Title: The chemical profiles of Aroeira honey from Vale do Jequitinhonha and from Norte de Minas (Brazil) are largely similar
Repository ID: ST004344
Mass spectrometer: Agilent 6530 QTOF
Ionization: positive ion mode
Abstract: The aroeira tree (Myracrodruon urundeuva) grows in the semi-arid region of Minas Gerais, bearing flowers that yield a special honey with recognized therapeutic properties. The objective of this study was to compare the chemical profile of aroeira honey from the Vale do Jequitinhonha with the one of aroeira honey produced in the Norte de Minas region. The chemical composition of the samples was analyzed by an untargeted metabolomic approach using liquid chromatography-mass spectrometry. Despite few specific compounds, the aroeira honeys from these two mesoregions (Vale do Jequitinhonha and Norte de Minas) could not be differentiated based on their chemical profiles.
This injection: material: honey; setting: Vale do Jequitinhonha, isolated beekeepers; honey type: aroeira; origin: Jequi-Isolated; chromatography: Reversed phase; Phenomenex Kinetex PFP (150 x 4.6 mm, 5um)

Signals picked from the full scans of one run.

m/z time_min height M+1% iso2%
124.963 5.88 9.8e2 - -
137.962 5.89 9.9e2 - -
322.130 5.89 3.1e3 - -
339.156 5.89 2.7e3 - -
229.157 5.89 1.4e3 - -
110.068 5.89 1.3e3 - -
329.174 5.89 1.2e3 - -
158.996 5.89 1.1e3 - -
135.043 5.90 1.6e3 - -
414.274 5.90 1.3e3 - -
102.944 5.91 1.1e3 - -
543.183 5.92 2.2e3 35 -
251.170 5.92 1.7e3 - -
161.060 5.93 1.7e3 - -
146.060 5.93 1.3e3 - -
180.975 5.93 9.9e2 - -
174.993 5.93 9.6e2 - -
160.076 5.94 3.6e3 - -
246.087 5.94 1.1e3 - -
140.955 5.95 1.5e3 - -
130.064 5.95 1.2e3 - -
383.144 5.95 2.0e3 - -
351.119 5.95 1.8e3 - -
297.240 5.97 1.5e3 - -
167.033 5.97 1.2e3 - -
135.046 5.98 1.3e3 - -
234.151 5.98 1.1e3 - -
110.070 5.99 1.4e3 - -
104.008 5.99 9.9e2 - -
232.203 5.99 9.5e2 - -
107.069 6.00 1.2e3 - -
105.069 6.00 9.6e2 - -
166.958 6.01 1.6e3 - -
109.029 6.01 1.6e3 - -
322.131 6.01 1.1e3 - -
251.167 6.02 1.5e3 - -
229.154 6.02 1.2e3 - -
140.986 6.02 1.0e3 - -
174.103 6.03 1.4e3 - -
141.000 6.03 1.1e3 - -
